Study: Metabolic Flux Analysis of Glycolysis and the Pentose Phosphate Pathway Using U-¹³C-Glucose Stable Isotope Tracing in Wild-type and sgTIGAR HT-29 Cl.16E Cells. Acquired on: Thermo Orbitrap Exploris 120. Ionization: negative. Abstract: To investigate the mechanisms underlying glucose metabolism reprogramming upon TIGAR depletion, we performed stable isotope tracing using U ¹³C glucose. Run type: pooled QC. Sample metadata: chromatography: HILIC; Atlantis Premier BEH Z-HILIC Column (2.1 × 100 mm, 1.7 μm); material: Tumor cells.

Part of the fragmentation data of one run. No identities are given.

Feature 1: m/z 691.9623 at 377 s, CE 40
++++ (over 50%): [202.079 203.087]
+++ (15 to 50%): [201.072 571.919]
++ (4 to 15%): [134.047 340.848 78.959 201.026]
+ (up to 4%): [631.938 187.156]

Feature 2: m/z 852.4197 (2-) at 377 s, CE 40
++++ (over 50%): [202.079 203.087]
+++ (15 to 50%): [201.071]
++ (4 to 15%): [78.959 201.025]
+ (up to 4%): [134.048 720.171]

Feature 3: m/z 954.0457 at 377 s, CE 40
++++ (over 50%): [202.079 203.087]
+++ (15 to 50%): [201.072 527.966 158.926 78.959]
++ (4 to 15%): [509.010 278.871 134.048 606.985]

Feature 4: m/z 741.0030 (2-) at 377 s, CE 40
++++ (over 50%): [202.079 203.087]
+++ (15 to 50%): [201.072]
++ (4 to 15%): [78.959 158.926 202.103]
+ (up to 4%): [304.061 703.842 1386.361 789.652]

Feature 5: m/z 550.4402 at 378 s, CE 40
++++ (over 50%): [78.959 202.079 198.905 203.087 300.854]
+++ (15 to 50%): [201.071 134.047 315.949 429.993 374.891]

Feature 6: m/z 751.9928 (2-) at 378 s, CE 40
++++ (over 50%): [202.079 203.087]
+++ (15 to 50%): [201.072]
++ (4 to 15%): [78.959 201.026 425.083 304.062]
+ (up to 4%): [128.036 108.505 143.045]

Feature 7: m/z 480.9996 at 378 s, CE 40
++++ (over 50%): [202.079 203.087]
+++ (15 to 50%): [201.071 264.925]
++ (4 to 15%): [232.954 122.888 361.997 201.025 163.915 216.970]

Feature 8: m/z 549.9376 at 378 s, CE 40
++++ (over 50%): [549.942 202.079 203.087 300.854 198.905 78.959]
+++ (15 to 50%): [201.071 134.047 429.992 315.949]

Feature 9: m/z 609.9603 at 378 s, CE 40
++++ (over 50%): [549.940 202.079 203.087]
+++ (15 to 50%): [300.854 198.905 201.071 315.949]
++ (4 to 15%): [374.893 414.886 278.872]

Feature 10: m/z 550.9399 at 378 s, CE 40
++++ (over 50%): [202.079 203.087]
+++ (15 to 50%): [201.071 78.959 550.940]
++ (4 to 15%): [198.906 300.854 301.855 134.048 199.907]

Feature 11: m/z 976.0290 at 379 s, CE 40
++++ (over 50%): [202.079 203.087]
+++ (15 to 50%): [201.072 78.959 628.964]
++ (4 to 15%): [549.950 134.048 530.995 158.925 610.960]

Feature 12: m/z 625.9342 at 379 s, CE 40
++++ (over 50%): [202.079 203.087]
+++ (15 to 50%): [201.071 278.872 527.961]
++ (4 to 15%): [565.915 545.968 78.959 158.926 260.863]

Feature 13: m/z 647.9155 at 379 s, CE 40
++++ (over 50%): [202.079 203.087 201.072]
+++ (15 to 50%): [78.959 647.916]
++ (4 to 15%): [278.873 629.902 549.946 587.900 380.820]

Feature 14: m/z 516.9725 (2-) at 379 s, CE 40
++++ (over 50%): [202.079 203.087]
+++ (15 to 50%): [201.071 78.959 278.871 426.023 158.926]
++ (4 to 15%): [134.048 527.960 260.863]

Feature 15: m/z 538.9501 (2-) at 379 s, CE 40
++++ (over 50%): [202.079 203.087]
+++ (15 to 50%): [78.959 201.072]
++ (4 to 15%): [134.048 346.057 731.844 96.970]
+ (up to 4%): [383.305 65.669]

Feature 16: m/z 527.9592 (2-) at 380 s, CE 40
++++ (over 50%): [527.961 278.872 78.959 158.926 202.079]
+++ (15 to 50%): [429.994 509.949 203.087 260.861 134.047]

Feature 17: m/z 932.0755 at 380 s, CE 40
++++ (over 50%): [203.087 202.079]
+++ (15 to 50%): [201.072]
++ (4 to 15%): [505.985 158.926 78.959]
+ (up to 4%): [777.412 61.989 201.026]

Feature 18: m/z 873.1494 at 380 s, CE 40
++++ (over 50%): [202.079 203.087]
+++ (15 to 50%): [201.072 447.061]
++ (4 to 15%): [326.043]
+ (up to 4%): [203.052 201.026]

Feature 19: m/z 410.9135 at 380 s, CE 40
++++ (over 50%): [202.079 203.087]
+++ (15 to 50%): [201.072]

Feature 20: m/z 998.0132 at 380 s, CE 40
++++ (over 50%): [203.087 202.079]
+++ (15 to 50%): [201.072]
++ (4 to 15%): [78.959]

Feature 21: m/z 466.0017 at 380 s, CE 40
++++ (over 50%): [202.079 203.087]
+++ (15 to 50%): [201.072]
++ (4 to 15%): [202.103]
+ (up to 4%): [201.026 78.959]

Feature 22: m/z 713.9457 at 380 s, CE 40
++++ (over 50%): [202.079 203.087]
+++ (15 to 50%): [201.072]
++ (4 to 15%): [78.959 653.921 340.848 134.048 593.917 611.916]
+ (up to 4%): [278.873]

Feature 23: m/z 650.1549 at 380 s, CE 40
++++ (over 50%): [203.087 202.079 201.072]
++ (4 to 15%): [143.046 306.079 345.088 78.959 99.056 343.073 650.156]

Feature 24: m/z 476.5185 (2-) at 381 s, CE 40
++++ (over 50%): [202.079 203.087 201.071]
++ (4 to 15%): [78.959]
+ (up to 4%): [814.318 219.081]

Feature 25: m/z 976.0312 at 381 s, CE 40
++++ (over 50%): [202.079 203.087]
+++ (15 to 50%): [201.071]
++ (4 to 15%): [78.959]
+ (up to 4%): [94.885]

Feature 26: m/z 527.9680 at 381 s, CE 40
++++ (over 50%): [278.872 78.959 527.961 158.925 202.079 429.994 203.087]
+++ (15 to 50%): [509.948 134.047 201.071]

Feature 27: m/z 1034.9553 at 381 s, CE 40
++++ (over 50%): [202.079 203.087]
+++ (15 to 50%): [201.072]
++ (4 to 15%): [340.831 687.888 260.863 278.871]
+ (up to 4%): [408.017 606.944 69.889]

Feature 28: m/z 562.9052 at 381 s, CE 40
++++ (over 50%): [202.079 203.087]
+++ (15 to 50%): [201.071]
++ (4 to 15%): [544.894 313.820 562.910 295.812 78.959]
+ (up to 4%): [233.853 203.052]

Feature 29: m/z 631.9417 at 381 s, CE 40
++++ (over 50%): [202.079 203.087 571.924]
+++ (15 to 50%): [201.072 78.959 340.846]
++ (4 to 15%): [358.857 198.906 300.854 134.047]

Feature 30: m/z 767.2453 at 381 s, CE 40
++++ (over 50%): [203.087 202.079]
+++ (15 to 50%): [201.072]
++ (4 to 15%): [59.014 179.055 161.046 119.035]
+ (up to 4%): [221.067 707.216 188.834]

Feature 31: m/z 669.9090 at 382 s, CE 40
++++ (over 50%): [202.079 203.087]
+++ (15 to 50%): [201.071]
++ (4 to 15%): [78.959 134.048 651.894 633.881]
+ (up to 4%): [198.906]

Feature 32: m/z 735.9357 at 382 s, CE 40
++++ (over 50%): [202.079 203.087]
+++ (15 to 50%): [201.071]
++ (4 to 15%): [78.959]
+ (up to 4%): [202.103 202.978 637.948]

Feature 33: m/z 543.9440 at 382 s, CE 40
++++ (over 50%): [202.079 203.087]
+++ (15 to 50%): [201.072]
++ (4 to 15%): [78.959 158.926 445.968]
+ (up to 4%): [134.047]

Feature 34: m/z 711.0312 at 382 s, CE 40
++++ (over 50%): [202.079 203.087]
+++ (15 to 50%): [201.072]
++ (4 to 15%): [78.959 527.973 278.871]

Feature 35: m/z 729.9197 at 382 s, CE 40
++++ (over 50%): [202.079 203.087]
+++ (15 to 50%): [201.072]
+ (up to 4%): [669.902 134.048]

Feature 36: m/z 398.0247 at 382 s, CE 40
++++ (over 50%): [202.079 203.087]
+++ (15 to 50%): [398.026 201.071 272.063]
++ (4 to 15%): [150.017 316.053 167.044]
+ (up to 4%): [164.003 190.009]

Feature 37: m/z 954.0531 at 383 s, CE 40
++++ (over 50%): [202.079 203.087]
+++ (15 to 50%): [201.072]
+ (up to 4%): [527.972 78.959]

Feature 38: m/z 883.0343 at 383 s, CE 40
++++ (over 50%): [202.079 203.087]
+++ (15 to 50%): [201.071]
++ (4 to 15%): [158.926 505.991 78.959]

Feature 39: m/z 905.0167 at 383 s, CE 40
++++ (over 50%): [202.079 203.087]
+++ (15 to 50%): [201.072]
++ (4 to 15%): [354.062 202.103 557.948]

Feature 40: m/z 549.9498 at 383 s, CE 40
++++ (over 50%): [202.079 203.087]
+++ (15 to 50%): [201.072 78.959 549.943]
++ (4 to 15%): [300.854 429.996 198.905 134.048 315.949]

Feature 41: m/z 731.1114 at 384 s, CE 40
++++ (over 50%): [202.079 203.087]
+++ (15 to 50%): [201.072 354.062]
++ (4 to 15%): [80.965 143.047 128.035 225.021]
+ (up to 4%): [99.057 336.049]

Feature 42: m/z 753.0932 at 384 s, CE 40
++++ (over 50%): [202.079 203.087]
+++ (15 to 50%): [201.072 354.062]
++ (4 to 15%): [376.044 80.965]
+ (up to 4%): [143.046]

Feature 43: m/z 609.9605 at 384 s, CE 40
++++ (over 50%): [202.079 203.087]
+++ (15 to 50%): [201.071]
++ (4 to 15%): [549.938 300.854 198.905]

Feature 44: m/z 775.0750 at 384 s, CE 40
++++ (over 50%): [202.079 203.087]
+++ (15 to 50%): [201.071]
++ (4 to 15%): [376.043]

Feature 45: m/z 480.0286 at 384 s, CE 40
++++ (over 50%): [202.079 203.087 201.071]
+++ (15 to 50%): [398.025]
++ (4 to 15%): [272.063 338.038 202.103 150.017 420.006]

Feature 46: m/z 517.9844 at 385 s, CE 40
++++ (over 50%): [202.079 203.087]
+++ (15 to 50%): [201.072]
++ (4 to 15%): [398.027 272.065]
+ (up to 4%): [201.026]

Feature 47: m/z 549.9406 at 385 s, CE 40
++++ (over 50%): [202.079 203.087]
+++ (15 to 50%): [201.071 78.959 549.942 429.994]
++ (4 to 15%): [300.855 198.906 134.047 211.002]

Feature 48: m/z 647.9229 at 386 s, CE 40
++++ (over 50%): [202.079 203.087]
+++ (15 to 50%): [201.071 78.959]
++ (4 to 15%): [485.981 366.023]
+ (up to 4%): [558.421 549.954 370.313 352.414]

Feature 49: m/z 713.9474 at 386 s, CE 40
++++ (over 50%): [202.079 203.087]
+++ (15 to 50%): [201.071]
++ (4 to 15%): [78.959]
+ (up to 4%): [71.966 130.958 134.047]

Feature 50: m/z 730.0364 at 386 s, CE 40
++++ (over 50%): [202.079 203.087]
+++ (15 to 50%): [201.072]
+ (up to 4%): [648.038 78.959 385.362]

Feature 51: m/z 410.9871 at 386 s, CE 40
++++ (over 50%): [202.079 203.087 201.071]
++ (4 to 15%): [246.981 59.014 141.017 202.056]
+ (up to 4%): [203.052]

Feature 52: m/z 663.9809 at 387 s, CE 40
++++ (over 50%): [202.079 203.087]
+++ (15 to 50%): [201.072 78.959]
++ (4 to 15%): [429.995 211.002 549.952 531.945 312.949 294.939]

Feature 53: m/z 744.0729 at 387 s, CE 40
++++ (over 50%): [202.079 203.087]
+++ (15 to 50%): [201.071 78.959]
++ (4 to 15%): [622.021 158.926]
+ (up to 4%): [134.048]

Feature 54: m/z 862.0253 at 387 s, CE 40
++++ (over 50%): [202.079 203.087]
+++ (15 to 50%): [201.071 642.004]
++ (4 to 15%): [78.959 429.992 294.938 606.841]
+ (up to 4%): [203.051]

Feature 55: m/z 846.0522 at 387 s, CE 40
++++ (over 50%): [202.079 203.087]
+++ (15 to 50%): [201.071]
++ (4 to 15%): [663.991 78.959]
+ (up to 4%): [205.760]

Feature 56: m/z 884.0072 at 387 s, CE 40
++++ (over 50%): [202.079 203.087]
+++ (15 to 50%): [201.071]
++ (4 to 15%): [78.959 663.985 134.047 429.992]
+ (up to 4%): [76.893 130.147 186.140]

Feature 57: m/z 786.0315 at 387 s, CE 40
++++ (over 50%): [202.079 203.087]
+++ (15 to 50%): [201.071]
++ (4 to 15%): [78.959]
+ (up to 4%): [414.896 196.963]

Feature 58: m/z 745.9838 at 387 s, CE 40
++++ (over 50%): [202.079 203.087]
+++ (15 to 50%): [201.071 78.959]
++ (4 to 15%): [663.984 429.998 571.934 134.047 549.954]
+ (up to 4%): [211.003]

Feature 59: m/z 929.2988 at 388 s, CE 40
++++ (over 50%): [202.079 203.087]
+++ (15 to 50%): [201.072]
++ (4 to 15%): [59.014 202.977 179.056 78.959 119.036]
+ (up to 4%): [606.920 383.121]

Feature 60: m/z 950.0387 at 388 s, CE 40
++++ (over 50%): [202.079 203.087]
+++ (15 to 50%): [201.071]
++ (4 to 15%): [642.001 78.959]
+ (up to 4%): [240.911]

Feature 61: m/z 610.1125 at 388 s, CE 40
++++ (over 50%): [202.079 203.087]
+++ (15 to 50%): [201.072]
++ (4 to 15%): [549.936 253.047 300.853 143.046 271.059 610.110]
+ (up to 4%): [272.091]

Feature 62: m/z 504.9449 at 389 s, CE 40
++++ (over 50%): [202.079 203.087 78.959 158.926]
+++ (15 to 50%): [406.966 504.941 201.071 278.872 111.020]
++ (4 to 15%): [294.938]

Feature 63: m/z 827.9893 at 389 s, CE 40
++++ (over 50%): [202.079 203.087]
+++ (15 to 50%): [201.072]
++ (4 to 15%): [78.959 720.839]
+ (up to 4%): [593.922 134.048 508.735 103.947]

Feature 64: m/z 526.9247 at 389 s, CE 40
++++ (over 50%): [202.079 203.087 78.959]
+++ (15 to 50%): [201.072 526.919 300.854 406.967 198.904 414.896 211.001]

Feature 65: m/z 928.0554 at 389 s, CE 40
++++ (over 50%): [202.079 203.087]
+++ (15 to 50%): [201.071]
++ (4 to 15%): [78.959]
+ (up to 4%): [808.763 53.975 51.057]

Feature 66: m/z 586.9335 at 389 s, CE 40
++++ (over 50%): [202.079 203.087]
+++ (15 to 50%): [201.071 526.915 300.854]
++ (4 to 15%): [198.905 78.959]
+ (up to 4%): [63.026 465.892 223.901]

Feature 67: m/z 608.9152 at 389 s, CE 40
++++ (over 50%): [202.079 203.087]
+++ (15 to 50%): [201.072 548.896]
++ (4 to 15%): [340.847 78.959 505.892 300.852 358.858 198.905]

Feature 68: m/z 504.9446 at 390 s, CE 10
++++ (over 50%): [202.079 203.087]
+++ (15 to 50%): [201.071 158.926 408.021]
++ (4 to 15%): [402.995 176.936 323.030 426.018]
+ (up to 4%): [203.052]

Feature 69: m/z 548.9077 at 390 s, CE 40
++++ (over 50%): [202.079 203.086 78.959]
+++ (15 to 50%): [201.072 322.848]
++ (4 to 15%): [505.901 364.858 300.866 340.854 436.877]

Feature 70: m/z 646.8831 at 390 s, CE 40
++++ (over 50%): [202.079 203.087]
+++ (15 to 50%): [201.072 78.959]
++ (4 to 15%): [300.855 628.875 402.810 96.970 202.053]
+ (up to 4%): [420.812]

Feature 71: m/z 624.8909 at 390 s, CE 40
++++ (over 50%): [202.079 203.087]
+++ (15 to 50%): [201.072 78.959 526.922]
++ (4 to 15%): [278.873 564.875 300.855 606.874 198.906]

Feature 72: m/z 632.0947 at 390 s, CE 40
++++ (over 50%): [202.079 203.087]
+++ (15 to 50%): [201.071]
++ (4 to 15%): [632.098 78.959]
+ (up to 4%): [260.260]

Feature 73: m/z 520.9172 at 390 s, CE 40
++++ (over 50%): [202.079 203.087]
+++ (15 to 50%): [201.071 78.959 158.926]
++ (4 to 15%): [422.943 402.995 111.020 520.914 502.900]

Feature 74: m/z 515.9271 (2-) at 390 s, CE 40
++++ (over 50%): [202.079 203.087 78.959]
+++ (15 to 50%): [201.072 323.030]
++ (4 to 15%): [96.970 111.020 708.833 380.821 211.002]

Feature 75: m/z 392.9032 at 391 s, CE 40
++++ (over 50%): [278.872]
+++ (15 to 50%): [392.904 203.087 202.079 260.861]
++ (4 to 15%): [78.959 201.071 198.906]
+ (up to 4%): [296.882]

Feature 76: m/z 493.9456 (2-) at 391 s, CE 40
++++ (over 50%): [202.079 78.959 203.087 278.872 158.925]
+++ (15 to 50%): [402.995 201.072 584.895 323.028 504.932]

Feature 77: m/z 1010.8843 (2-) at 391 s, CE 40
++++ (over 50%): [203.087 202.079 158.925]
+++ (15 to 50%): [201.071 686.848 482.961 380.819 588.873 78.959]
++ (4 to 15%): [272.957]

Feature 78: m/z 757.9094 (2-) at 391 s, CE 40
++++ (over 50%): [202.079 203.087]
+++ (15 to 50%): [201.071 158.926 78.959 402.994 482.962]
++ (4 to 15%): [111.020 384.984 380.821]

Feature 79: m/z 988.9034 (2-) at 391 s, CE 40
++++ (over 50%): [202.079 203.087 158.926 482.962]
+++ (15 to 50%): [201.071 278.871 566.884 664.865 340.827 78.959]

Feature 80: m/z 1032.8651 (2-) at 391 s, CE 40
++++ (over 50%): [202.079 203.087]
+++ (15 to 50%): [201.071 158.925 708.830 78.959]
++ (4 to 15%): [380.820 482.966 402.997 111.021]

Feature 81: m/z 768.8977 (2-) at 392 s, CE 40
++++ (over 50%): [202.079 203.087]
+++ (15 to 50%): [201.071 78.959 158.925 402.996]
++ (4 to 15%): [323.030 482.963 111.020 96.970]

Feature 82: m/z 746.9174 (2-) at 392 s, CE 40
++++ (over 50%): [202.079 203.087]
+++ (15 to 50%): [201.071 158.926 482.968 78.959]
++ (4 to 15%): [402.997 111.020 384.982 272.958]

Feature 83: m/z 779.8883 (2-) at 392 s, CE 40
++++ (over 50%): [202.079 203.087]
+++ (15 to 50%): [201.072 78.959 323.030]
++ (4 to 15%): [96.970 402.997 158.926 111.020 1070.901]

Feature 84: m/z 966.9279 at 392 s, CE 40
++++ (over 50%): [202.079 203.087]
+++ (15 to 50%): [201.071 158.926 482.961]
++ (4 to 15%): [78.959 384.986 272.958 402.993]
+ (up to 4%): [201.028]

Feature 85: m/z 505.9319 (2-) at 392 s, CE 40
++++ (over 50%): [202.079 203.087 78.959 158.926]
+++ (15 to 50%): [201.072 505.928 279.873 407.961 278.871]
++ (4 to 15%): [111.020]

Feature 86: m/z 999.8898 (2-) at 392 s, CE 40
++++ (over 50%): [202.079 203.087]
+++ (15 to 50%): [201.072 158.926]
++ (4 to 15%): [482.961 78.959 384.983]
+ (up to 4%): [272.957]

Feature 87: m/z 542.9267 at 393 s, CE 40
++++ (over 50%): [202.079 203.087]
+++ (15 to 50%): [201.071]
++ (4 to 15%): [78.959 316.831 524.919 198.904]
+ (up to 4%): [406.965]

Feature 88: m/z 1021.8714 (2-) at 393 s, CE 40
++++ (over 50%): [202.079 203.087 201.072]
+++ (15 to 50%): [158.926 482.962]
++ (4 to 15%): [78.959 384.987]
+ (up to 4%): [202.103]

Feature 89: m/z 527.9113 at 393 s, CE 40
++++ (over 50%): [202.079 203.087]
+++ (15 to 50%): [201.072 78.959]
++ (4 to 15%): [527.910 301.854 198.906 300.856 199.907 111.020]

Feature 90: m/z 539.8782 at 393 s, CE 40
++++ (over 50%): [202.079 203.087]
+++ (15 to 50%): [201.072]
++ (4 to 15%): [313.819 521.865 539.878 295.809 78.959 233.854]
+ (up to 4%): [201.025]

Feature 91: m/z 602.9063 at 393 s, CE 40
++++ (over 50%): [202.079 203.087]
+++ (15 to 50%): [201.071]
++ (4 to 15%): [504.932 278.872 542.887 78.959 260.861 316.830 522.944]

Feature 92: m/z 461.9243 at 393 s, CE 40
++++ (over 50%): [202.079 203.087]
+++ (15 to 50%): [201.072 278.872]
++ (4 to 15%): [363.950 260.862 461.927 198.906 78.959]

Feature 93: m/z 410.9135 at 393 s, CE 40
++++ (over 50%): [202.079 203.087]
+++ (15 to 50%): [201.072]

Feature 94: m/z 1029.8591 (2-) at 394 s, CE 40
++++ (over 50%): [202.079 203.087]
+++ (15 to 50%): [201.072]
++ (4 to 15%): [158.926 482.959]
+ (up to 4%): [402.998]

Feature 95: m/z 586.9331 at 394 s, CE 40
++++ (over 50%): [202.079 203.087]
+++ (15 to 50%): [201.072]
++ (4 to 15%): [527.910 78.959 278.872 300.853 301.855]
+ (up to 4%): [199.906]

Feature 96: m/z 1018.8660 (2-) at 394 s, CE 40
++++ (over 50%): [202.079 203.087]
+++ (15 to 50%): [201.072]
++ (4 to 15%): [158.925]
+ (up to 4%): [202.978 482.965]

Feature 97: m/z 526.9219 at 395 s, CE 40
++++ (over 50%): [202.079 203.087 78.959]
+++ (15 to 50%): [300.853 526.915 201.072 198.905 406.966 211.001 414.895]

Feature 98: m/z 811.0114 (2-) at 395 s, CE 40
++++ (over 50%): [202.079 203.087]
+++ (15 to 50%): [201.072 158.925 482.963]
++ (4 to 15%): [78.959 402.996 128.035 717.059 111.020]

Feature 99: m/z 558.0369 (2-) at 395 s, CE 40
++++ (over 50%): [202.079 203.087]
+++ (15 to 50%): [158.925 201.072 78.959 402.996 482.962]
++ (4 to 15%): [294.060 615.103 633.111]

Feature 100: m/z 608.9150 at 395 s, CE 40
++++ (over 50%): [202.079 203.087]
+++ (15 to 50%): [201.072]
++ (4 to 15%): [340.847 548.896 300.853 78.959 505.893 358.854]
+ (up to 4%): [202.054]
